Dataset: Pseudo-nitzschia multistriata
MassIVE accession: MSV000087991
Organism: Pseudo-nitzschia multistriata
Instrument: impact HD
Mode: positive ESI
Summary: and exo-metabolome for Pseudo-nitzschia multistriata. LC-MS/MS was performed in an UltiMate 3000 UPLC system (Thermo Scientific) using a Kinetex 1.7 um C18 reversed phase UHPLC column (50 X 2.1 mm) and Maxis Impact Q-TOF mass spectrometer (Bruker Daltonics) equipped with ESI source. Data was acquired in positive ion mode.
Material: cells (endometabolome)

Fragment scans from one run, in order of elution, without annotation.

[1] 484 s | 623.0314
very strong at m/z 540.0028 / 623.0323.
strong at m/z 477.9832 / 558.0140.
medium at m/z 289.9249 / 331.9395 / 351.9473 / 393.9621 / 413.9659 / 415.9647 / 455.9806 / 475.9870 / 541.0034.
weak at m/z 457.9760.

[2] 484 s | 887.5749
very strong at m/z 575.2651.
strong at m/z 547.2385 / 547.2672 / 576.2668 / 591.2625 / 607.2506 / 608.2659 / 609.2725 / 887.5691.
medium at m/z 548.2616 / 577.2660 / 610.2743 / 622.0291 / 885.5573.

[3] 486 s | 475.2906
very strong at m/z 251.0254 / 307.0927.
strong at m/z 363.1618.
medium at m/z 95.0443 / 97.0255 / 109.0639 / 124.0515 / 252.0293 / 308.0949 / 364.1620 / 473.3392.
weak at m/z 139.0628 / 419.2230 / 420.2284.

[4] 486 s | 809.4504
very strong at m/z 809.4495.
strong at m/z 587.4616.
medium at m/z 184.0429 / 555.2177 / 581.2394 / 585.4532 / 588.4654.
weak at m/z 285.2247 / 351.2376 / 577.2595 / 582.2401 / 583.4283 / 586.4526 / 807.4361.

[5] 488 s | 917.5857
very strong at m/z 606.2480 / 607.2529 / 885.5568.
strong at m/z 608.2596 / 886.5621.
medium at m/z 547.2247 / 548.2335 / 551.2648 / 575.2244 / 609.2635 / 639.2816 / 887.5688 / 888.5751 / 917.5832.

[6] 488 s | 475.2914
very strong at m/z 251.0259 / 307.0941 / 363.1595.
strong at m/z 364.1619.
medium at m/z 109.0614 / 123.0411 / 137.0636 / 179.0770 / 191.1166 / 252.0304 / 308.1001 / 365.1678 / 419.2254 / 473.3453.

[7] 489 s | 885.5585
very strong at m/z 591.2587.
strong at m/z 592.2622 / 609.2682 / 885.5566.
medium at m/z 531.2363 / 532.2351 / 549.2455 / 559.2308 / 593.2700 / 608.2647 / 610.2708 / 867.5485 / 868.5499.
weak at m/z 550.2482.

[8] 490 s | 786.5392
very strong at m/z 122.0585 / 124.0497 / 561.4465.
strong at m/z 551.3251 / 562.4493 / 607.3893 / 783.4357 / 784.4381.
medium at m/z 325.2228 / 495.2628 / 555.2186 / 563.4615 / 608.3955 / 663.4565.

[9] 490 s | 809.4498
very strong at m/z 809.4507.
medium at m/z 144.0152 / 555.2162 / 581.2379 / 582.2352 / 585.4465 / 587.4636 / 588.4700 / 807.4448.
weak at m/z 184.0456 / 311.2422 / 583.2401 / 583.4286 / 586.4520.

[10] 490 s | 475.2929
very strong at m/z 251.0258 / 307.0933 / 363.1594.
medium at m/z 97.0211 / 111.0419 / 113.0198 / 123.0459 / 124.0504 / 207.1127 / 252.0320 / 308.0958 / 364.1663 / 473.3378 / 473.3969.

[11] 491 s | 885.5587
very strong at m/z 591.2590.
strong at m/z 592.2626 / 609.2704.
medium at m/z 531.2361 / 549.2473 / 550.2478 / 559.2344 / 593.2667 / 608.2618 / 610.2737 / 867.5505 / 868.5541 / 885.5592.
weak at m/z 548.2363.

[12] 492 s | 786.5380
very strong at m/z 124.0499 / 561.4468.
strong at m/z 122.0584 / 551.3245 / 562.4518 / 607.3906 / 783.4337 / 784.4384.
medium at m/z 495.2625 / 552.3281 / 555.2169 / 563.4587 / 608.3958 / 663.4532.

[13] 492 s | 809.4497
very strong at m/z 809.4498.
strong at m/z 587.4587.
medium at m/z 555.2168 / 581.2368 / 583.4293 / 585.4443 / 588.4648.
weak at m/z 123.0459 / 311.2448 / 351.2368 / 582.2426 / 583.2450 / 586.4484 / 807.4285.

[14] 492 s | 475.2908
very strong at m/z 251.0272 / 307.0935 / 363.1615.
medium at m/z 91.0089 / 123.0452 / 123.0791 / 124.0502 / 135.0438 / 137.0613 / 139.0404 / 252.0269 / 308.0969 / 364.1643 / 473.3395.

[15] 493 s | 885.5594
very strong at m/z 591.2594 / 609.2697.
strong at m/z 592.2633.
medium at m/z 531.2328 / 532.2421 / 548.2360 / 549.2493 / 559.2356 / 593.2689 / 608.2629 / 610.2716 / 867.5457 / 868.5493 / 885.5591.

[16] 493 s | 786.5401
very strong at m/z 122.0590 / 124.0494 / 561.4465 / 783.4344.
strong at m/z 551.3273 / 562.4519 / 607.3912 / 784.4419.
medium at m/z 325.2207 / 495.2592 / 555.2184 / 563.4602 / 608.3934 / 663.4543.

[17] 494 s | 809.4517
very strong at m/z 809.4500.
medium at m/z 184.0426 / 311.2449 / 351.2385 / 555.2177 / 581.2382 / 583.2496 / 585.4468 / 587.4612.
weak at m/z 144.0125 / 194.9774 / 556.2287 / 583.4326 / 588.4697.

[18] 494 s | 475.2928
very strong at m/z 251.0250 / 307.0925 / 363.1603.
medium at m/z 123.0433 / 124.0502 / 252.0364 / 308.0978 / 364.1671 / 419.2286 / 419.2730 / 473.3364.
weak at m/z 97.0211 / 115.0344 / 122.0581.

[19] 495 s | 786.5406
very strong at m/z 122.0594 / 124.0499 / 561.4497 / 783.4351.
strong at m/z 495.2597 / 551.3259 / 555.2178 / 562.4527 / 563.4605 / 607.3918 / 784.4360.
medium at m/z 552.3294 / 608.3935 / 663.4551.

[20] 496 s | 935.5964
very strong at m/z 655.2770 / 935.5945.
strong at m/z 654.2682 / 656.2808 / 933.5825.
medium at m/z 535.2313 / 551.2641 / 567.2546 / 568.2664 / 581.2387 / 595.2560 / 596.2640 / 639.2785 / 657.2926.

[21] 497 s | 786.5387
very strong at m/z 122.0588 / 124.0493 / 561.4462 / 783.4355.
strong at m/z 551.3259 / 562.4515 / 563.4624 / 607.3895 / 784.4392.
medium at m/z 495.2594 / 552.3290 / 555.2174 / 608.3951 / 663.4531.

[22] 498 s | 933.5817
very strong at m/z 654.2701 / 655.2758.
strong at m/z 595.2548 / 656.2744 / 933.5752.
medium at m/z 535.2292 / 551.2635 / 566.2508 / 567.2556 / 568.2610 / 569.2628 / 596.2491 / 653.2586 / 657.2855.

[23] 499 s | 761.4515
very strong at m/z 535.4304.
strong at m/z 536.4337.
medium at m/z 102.0865 / 325.2205 / 495.2576 / 551.2476 / 761.4501.
weak at m/z 189.0634 / 248.9875 / 285.2255 / 326.2256 / 537.4412 / 551.3270 / 552.2487.

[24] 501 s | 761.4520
very strong at m/z 535.4303.
strong at m/z 536.4343.
medium at m/z 102.0855 / 189.0644 / 325.2197 / 551.2497 / 761.4505.
weak at m/z 285.2229 / 326.2247 / 495.2577 / 537.4351 / 551.3243 / 607.3986 / 663.4586.

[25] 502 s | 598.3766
very strong at m/z 124.0499.
medium at m/z 122.0601 / 125.0223 / 125.0558 / 155.0752 / 159.0816 / 195.0731 / 209.0536 / 464.9815 / 595.3815.
weak at m/z 102.0877 / 197.0930 / 217.0777 / 596.3832.

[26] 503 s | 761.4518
very strong at m/z 535.4316.
strong at m/z 536.4319.
medium at m/z 102.0863 / 325.2220 / 537.4371 / 551.2489 / 761.4516.
weak at m/z 230.9706 / 248.9844 / 285.2259 / 307.2129 / 495.2635 / 551.3334 / 663.4571.

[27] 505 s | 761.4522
very strong at m/z 535.4313.
strong at m/z 536.4333.
medium at m/z 102.0860 / 325.2207 / 551.2478 / 761.4516.
weak at m/z 248.9847 / 326.2274 / 495.2626 / 537.4352 / 552.2550 / 553.2394 / 607.3923 / 608.3964.

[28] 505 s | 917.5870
very strong at m/z 583.2532 / 598.2788 / 599.2842.
strong at m/z 582.2447 / 607.2553 / 610.2397 / 611.2496 / 643.2792 / 861.5582 / 877.5871 / 889.5563.
medium at m/z 567.2606 / 584.2599 / 642.2693.

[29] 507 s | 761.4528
very strong at m/z 535.4305.
strong at m/z 536.4323.
medium at m/z 102.0864 / 325.2202 / 537.4393 / 551.2480 / 607.3883 / 761.4516.
weak at m/z 230.9715 / 285.2258 / 326.2290 / 495.2584 / 551.3246 / 552.2531.

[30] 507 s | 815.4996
very strong at m/z 587.4634 / 589.4778.
strong at m/z 588.4638 / 590.4832 / 812.4656 / 813.4760 / 815.4922.
medium at m/z 285.2269 / 351.2366 / 353.2555 / 577.2590 / 585.4537 / 591.4803 / 811.4697.

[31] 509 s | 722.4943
very strong at m/z 495.2615 / 551.3268 / 607.3909.
strong at m/z 496.2651 / 552.3297 / 608.3937 / 663.4568.
medium at m/z 439.1936 / 440.2011 / 497.2676 / 553.3352 / 664.4607 / 685.4377.
weak at m/z 609.3991.

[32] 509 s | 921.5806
very strong at m/z 583.2550 / 598.2783 / 599.2839.
strong at m/z 582.2432 / 584.2569 / 600.2856 / 610.2438 / 611.2474 / 861.5577 / 889.5609.
medium at m/z 612.2512 / 877.5921 / 878.5885 / 921.5737.

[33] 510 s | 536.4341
very strong at m/z 119.0474 / 121.0631 / 133.0654 / 145.0666 / 157.0691 / 171.0869 / 197.1058.
strong at m/z 105.0292 / 147.0835 / 159.0849 / 161.1007 / 177.1343 / 363.1607 / 444.3689.

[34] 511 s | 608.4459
very strong at m/z 119.0473 / 121.0630 / 133.0654 / 145.0675 / 147.0842 / 157.0690 / 171.0857 / 175.1196 / 177.1346 / 444.3665.
strong at m/z 107.0434 / 185.1053 / 203.1539 / 269.2070.

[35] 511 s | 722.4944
very strong at m/z 495.2607 / 551.3262 / 607.3912.
strong at m/z 496.2651 / 552.3305 / 608.3943 / 663.4543.
medium at m/z 439.1963 / 440.1991 / 497.2668 / 553.3363 / 609.3972 / 664.4582 / 685.4374.

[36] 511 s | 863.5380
very strong at m/z 585.2338.
strong at m/z 498.2214 / 586.2377.
medium at m/z 481.2185 / 482.2191 / 496.2057 / 497.2127 / 499.2221 / 524.2027 / 525.2093 / 526.2126 / 584.2253 / 587.2392 / 863.5405.

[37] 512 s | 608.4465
very strong at m/z 119.0471 / 121.0628 / 137.0971 / 145.0668 / 177.1341.
strong at m/z 157.0692 / 159.0851 / 161.1017 / 171.0869 / 175.1194 / 185.1037 / 203.1539 / 209.1077 / 444.3670.

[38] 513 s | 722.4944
very strong at m/z 495.2615 / 551.3253 / 607.3911.
strong at m/z 496.2648 / 552.3295 / 608.3939 / 663.4554.
medium at m/z 439.1939 / 440.2010 / 497.2667 / 553.3317 / 609.3973 / 664.4604.
weak at m/z 665.4573.

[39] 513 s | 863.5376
very strong at m/z 585.2333.
strong at m/z 498.2200 / 525.2105 / 586.2341.
medium at m/z 481.2174 / 482.2231 / 496.2072 / 497.2089 / 499.2240 / 524.2022 / 526.2118 / 584.2253 / 587.2458 / 863.5355.

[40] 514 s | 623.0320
very strong at m/z 540.0031 / 623.0314.
strong at m/z 477.9832 / 558.0145.
medium at m/z 289.9262 / 331.9394 / 351.9484 / 393.9598 / 413.9692 / 415.9632 / 455.9807 / 457.9761 / 475.9873 / 541.0061.

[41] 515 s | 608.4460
very strong at m/z 119.0469 / 121.0638 / 145.0675 / 147.0824 / 157.0698 / 177.1350.
strong at m/z 105.0299 / 133.0652 / 137.0981 / 171.0886 / 173.1007 / 203.1544 / 209.1078 / 444.3667.

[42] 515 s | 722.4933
very strong at m/z 495.2620 / 551.3265 / 607.3914.
strong at m/z 496.2649 / 552.3298 / 608.3950 / 663.4559.
medium at m/z 439.1948 / 497.2662 / 553.3331 / 609.3949 / 664.4565.
weak at m/z 440.2018 / 665.4654.

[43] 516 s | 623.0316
very strong at m/z 540.0024 / 623.0316.
strong at m/z 477.9833 / 558.0142.
medium at m/z 331.9396 / 351.9471 / 393.9596 / 413.9674 / 415.9644 / 455.9798 / 475.9873 / 541.0052.
weak at m/z 289.9269 / 457.9775.

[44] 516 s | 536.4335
very strong at m/z 107.0447 / 119.0471 / 121.0635 / 133.0653 / 145.0669 / 147.0835 / 157.0692 / 159.0851 / 171.0871 / 177.1346.
strong at m/z 175.1188 / 197.1062 / 363.1599 / 444.3679.

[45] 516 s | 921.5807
very strong at m/z 583.2529 / 598.2772 / 599.2845 / 611.2489.
strong at m/z 584.2554 / 600.2871 / 610.2422 / 877.5920 / 889.5554 / 921.5837.
medium at m/z 582.2451 / 612.2520 / 643.2753 / 861.5579.

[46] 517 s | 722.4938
very strong at m/z 495.2607 / 551.3265 / 607.3908.
strong at m/z 496.2646 / 552.3290 / 608.3947 / 663.4554.
medium at m/z 439.1937 / 497.2659 / 553.3297 / 609.3977 / 664.4566.
weak at m/z 440.1988 / 665.4704.

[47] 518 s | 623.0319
very strong at m/z 540.0031 / 623.0322.
strong at m/z 477.9840 / 558.0143.
medium at m/z 289.9270 / 331.9395 / 351.9476 / 393.9609 / 413.9684 / 415.9633 / 455.9807 / 475.9875 / 541.0042.
weak at m/z 457.9765.

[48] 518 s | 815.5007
very strong at m/z 589.4798.
strong at m/z 590.4823.
medium at m/z 351.2376 / 353.2556 / 577.2602 / 579.2804 / 587.4625 / 591.4841 / 812.4667 / 813.4686 / 815.5002.
weak at m/z 580.2832 / 588.4644 / 811.4630.

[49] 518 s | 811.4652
very strong at m/z 589.4783 / 811.4661.
strong at m/z 809.4499.
medium at m/z 351.2374 / 353.2454 / 555.2173 / 581.2394 / 583.2523 / 587.4616 / 588.4741 / 590.4828.
weak at m/z 313.2583 / 577.2670 / 585.4493.

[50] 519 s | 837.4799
very strong at m/z 837.4814.
medium at m/z 581.2349 / 583.2512 / 835.4680.
weak at m/z 173.0472 / 285.2239 / 311.2407 / 313.2614 / 582.2324 / 584.2469 / 609.4561 / 611.4666 / 612.4683 / 613.4768.

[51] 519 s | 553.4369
very strong at m/z 550.6257.
strong at m/z 145.0663 / 551.6303.
medium at m/z 119.0477 / 121.0638 / 123.0782 / 124.0488 / 133.0655 / 147.0826 / 159.0842 / 161.1008 / 171.0895 / 205.1329 / 363.1606.

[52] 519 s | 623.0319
very strong at m/z 540.0026 / 623.0314.
strong at m/z 477.9833 / 558.0132.
medium at m/z 289.9265 / 331.9398 / 351.9478 / 393.9609 / 413.9676 / 415.9635 / 455.9806 / 475.9876 / 541.0055.
weak at m/z 457.9773.

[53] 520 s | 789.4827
very strong at m/z 563.4628.
strong at m/z 124.0492 / 561.4467 / 564.4645.
medium at m/z 325.2213 / 353.2537 / 495.2607 / 551.2476 / 551.3246 / 562.4495 / 565.4694 / 607.3898 / 608.3958 / 789.4834.

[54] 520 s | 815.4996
very strong at m/z 589.4795.
strong at m/z 590.4836.
medium at m/z 351.2370 / 353.2549 / 577.2640 / 587.4621 / 591.4914 / 811.4644 / 812.4686 / 813.4705 / 815.5010.
weak at m/z 555.2200 / 579.2813 / 588.4686.

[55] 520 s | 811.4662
very strong at m/z 589.4792 / 811.4653.
strong at m/z 809.4503.
medium at m/z 351.2354 / 353.2543 / 555.2210 / 577.2623 / 583.2520 / 587.4625 / 588.4657 / 590.4814.
weak at m/z 230.9682 / 579.2756 / 585.4502.

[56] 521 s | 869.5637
very strong at m/z 593.2737 / 869.5640.
strong at m/z 533.2507 / 592.2673 / 594.2776.
medium at m/z 534.2535 / 595.2789.
weak at m/z 122.0576 / 123.0411 / 207.1020 / 285.2246 / 535.2556 / 783.4230 / 784.4474.

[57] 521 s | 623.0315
very strong at m/z 540.0031 / 623.0320.
strong at m/z 477.9836 / 558.0134.
medium at m/z 289.9254 / 331.9396 / 351.9476 / 393.9604 / 413.9682 / 415.9634 / 455.9803 / 457.9770 / 475.9875 / 541.0062.

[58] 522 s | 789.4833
very strong at m/z 563.4628.
strong at m/z 561.4475 / 564.4645.
medium at m/z 124.0495 / 325.2225 / 353.2552 / 551.2471 / 551.3293 / 562.4477 / 565.4719 / 607.3914 / 789.4807.
weak at m/z 495.2658 / 787.4695.

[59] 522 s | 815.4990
very strong at m/z 589.4800 / 812.4705.
strong at m/z 590.4819 / 811.4656 / 813.4717.
medium at m/z 351.2390 / 353.2523 / 555.2213 / 577.2628 / 583.2496 / 584.2534 / 587.4678 / 591.4838 / 815.4993.

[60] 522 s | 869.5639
very strong at m/z 593.2745 / 869.5649.
strong at m/z 533.2518 / 592.2664 / 594.2784.
medium at m/z 534.2558 / 595.2840.
weak at m/z 207.1011 / 459.2111 / 535.2566 / 783.4329 / 809.4440 / 811.4655 / 812.4629.

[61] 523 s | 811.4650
very strong at m/z 811.4655.
strong at m/z 809.4506.
medium at m/z 555.2181 / 583.2506 / 589.4801.
weak at m/z 270.9680 / 273.1617 / 556.2226 / 557.2280 / 581.2338 / 582.2346 / 584.2559 / 587.4657 / 590.4831.

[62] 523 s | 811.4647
very strong at m/z 811.4653.
strong at m/z 809.4506.
medium at m/z 555.2196 / 583.2520.
weak at m/z 270.9676 / 273.1608 / 329.0145 / 556.2233 / 557.2170 / 581.2349 / 584.2564 / 585.2547 / 587.4594 / 589.4802.

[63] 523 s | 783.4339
very strong at m/z 783.4338.
strong at m/z 555.2192.
medium at m/z 122.0586 / 556.2211.
weak at m/z 118.0834 / 123.0624 / 124.0500 / 184.0438 / 270.9664 / 273.1622 / 329.0146 / 557.2260 / 561.4463 / 781.4269.

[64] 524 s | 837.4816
very strong at m/z 837.4834.
medium at m/z 581.2356 / 583.2520 / 783.4343 / 835.4651.
weak at m/z 173.0491 / 270.9656 / 329.0138 / 555.2216 / 579.2139 / 582.2349 / 584.2499 / 784.4391 / 834.4610.

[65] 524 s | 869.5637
very strong at m/z 783.4355 / 784.4365 / 811.4637.
strong at m/z 593.2709 / 785.4367 / 809.4500 / 812.4724.
medium at m/z 533.2482 / 555.2134 / 556.2256 / 592.2648 / 810.4623 / 813.4653 / 869.5680.

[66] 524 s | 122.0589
very strong at m/z 122.0586.
strong at m/z 106.0248.
medium at m/z 79.0063 / 80.0113 / 81.0260 / 95.0076 / 105.0044 / 107.0317 / 120.0415.
weak at m/z 76.9929.

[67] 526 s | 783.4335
very strong at m/z 783.4336.
strong at m/z 555.2186.
medium at m/z 186.9675 / 254.9622 / 268.9776 / 556.2206.
weak at m/z 104.9518 / 172.9468 / 270.9699 / 329.0128 / 404.9655 / 418.9817 / 565.1210 / 781.4130.

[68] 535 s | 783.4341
very strong at m/z 184.0450.
strong at m/z 783.4315.
medium at m/z 555.2202.
weak at m/z 185.0477 / 194.9778 / 285.2267 / 311.2425 / 556.2170 / 557.4160 / 561.4564 / 594.4609 / 780.5591 / 781.4091 / 781.5574.

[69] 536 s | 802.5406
very strong at m/z 184.0458.
strong at m/z 146.9480 / 619.4684.
medium at m/z 164.9614 / 185.0462 / 254.9661 / 597.4858 / 617.4582 / 620.4758 / 621.4810 / 743.4627 / 744.4667 / 802.5427.
weak at m/z 172.9499.

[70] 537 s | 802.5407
very strong at m/z 184.0454.
medium at m/z 146.9474 / 285.2255 / 551.2371 / 569.2406 / 597.4814 / 619.4711 / 620.4711 / 633.4496 / 743.4644 / 744.4659 / 802.5398.
weak at m/z 121.0623 / 185.0512.

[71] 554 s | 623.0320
very strong at m/z 540.0021 / 623.0317.
strong at m/z 477.9842 / 558.0139.
medium at m/z 289.9267 / 331.9395 / 351.9467 / 393.9594 / 413.9688 / 415.9635 / 455.9807 / 475.9886 / 541.0060.
weak at m/z 457.9775.

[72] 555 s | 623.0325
very strong at m/z 540.0032 / 623.0325.
strong at m/z 477.9840 / 558.0145.
medium at m/z 331.9402 / 351.9475 / 393.9608 / 413.9672 / 415.9638 / 455.9815 / 475.9899 / 541.0059.
weak at m/z 289.9267 / 457.9755.

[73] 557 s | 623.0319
very strong at m/z 540.0032 / 623.0314.
strong at m/z 477.9828 / 558.0137.
medium at m/z 289.9264 / 331.9400 / 351.9479 / 393.9602 / 413.9688 / 415.9647 / 455.9792 / 457.9772 / 475.9881 / 541.0065.

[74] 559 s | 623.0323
very strong at m/z 540.0032 / 623.0323.
strong at m/z 477.9842 / 558.0142.
medium at m/z 289.9257 / 331.9400 / 351.9475 / 393.9613 / 413.9690 / 415.9637 / 455.9807 / 475.9886 / 541.0039.
weak at m/z 457.9786.

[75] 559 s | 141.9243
very strong at m/z 112.9895.
strong at m/z 111.9813.
medium at m/z 60.9359 / 72.8900 / 90.9042 / 96.9644 / 98.9841 / 108.9182 / 119.9243 / 119.9853 / 126.0011 / 134.9640 / 136.9192 / 138.9840.

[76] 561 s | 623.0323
very strong at m/z 540.0035 / 623.0319.
strong at m/z 477.9841 / 558.0148.
medium at m/z 289.9256 / 331.9391 / 351.9472 / 393.9611 / 413.9677 / 415.9637 / 455.9817 / 457.9772 / 475.9884 / 541.0060.

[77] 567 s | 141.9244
very strong at m/z 112.9902.
strong at m/z 111.9821.
medium at m/z 60.9359 / 67.8865 / 70.8923 / 72.8892 / 78.9506 / 96.9638 / 119.9854 / 121.9812 / 125.9995 / 131.9391 / 138.9859.
weak at m/z 119.9101.

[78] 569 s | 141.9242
very strong at m/z 112.9905.
strong at m/z 126.0000.
medium at m/z 60.9383 / 72.8898 / 78.9522 / 88.9485 / 90.9032 / 96.9661 / 111.9828 / 113.9972 / 138.9827.
weak at m/z 100.9021 / 120.9389 / 120.9685.

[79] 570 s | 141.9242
very strong at m/z 112.9898.
strong at m/z 96.9649 / 111.9828.
medium at m/z 72.8878 / 90.9062 / 98.9839 / 101.9717 / 102.9549 / 113.9947 / 119.9853 / 120.9703 / 126.0011 / 131.9381 / 138.9828.

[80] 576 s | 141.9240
very strong at m/z 112.9895.
strong at m/z 111.9810 / 125.9990.
medium at m/z 60.9359 / 70.9102 / 72.8890 / 78.9477 / 84.9645 / 96.9650 / 108.9179 / 113.9988 / 120.9674 / 131.9394 / 138.9832.

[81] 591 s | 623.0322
very strong at m/z 540.0035 / 623.0320.
strong at m/z 477.9833 / 558.0144.
medium at m/z 289.9261 / 331.9395 / 351.9477 / 393.9610 / 413.9685 / 415.9638 / 455.9802 / 457.9779 / 475.9880 / 541.0045.

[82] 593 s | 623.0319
very strong at m/z 540.0033 / 623.0324.
strong at m/z 477.9828 / 558.0139.
medium at m/z 289.9257 / 331.9406 / 351.9472 / 393.9610 / 413.9676 / 415.9633 / 455.9801 / 457.9772 / 475.9887 / 541.0065.

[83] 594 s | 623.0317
very strong at m/z 540.0028 / 623.0318.
strong at m/z 477.9836 / 558.0147.
medium at m/z 289.9264 / 331.9391 / 351.9475 / 393.9607 / 413.9675 / 415.9627 / 455.9810 / 457.9768 / 475.9883 / 541.0048.

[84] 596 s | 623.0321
very strong at m/z 540.0027 / 623.0317.
strong at m/z 477.9841 / 558.0139.
medium at m/z 289.9261 / 331.9392 / 351.9475 / 393.9597 / 413.9672 / 415.9638 / 455.9806 / 475.9885 / 541.0067.
weak at m/z 457.9781.

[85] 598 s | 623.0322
very strong at m/z 540.0026 / 623.0326.
strong at m/z 477.9830 / 558.0142.
medium at m/z 289.9260 / 331.9390 / 351.9477 / 393.9604 / 413.9673 / 415.9644 / 455.9799 / 457.9760 / 475.9878 / 541.0067.
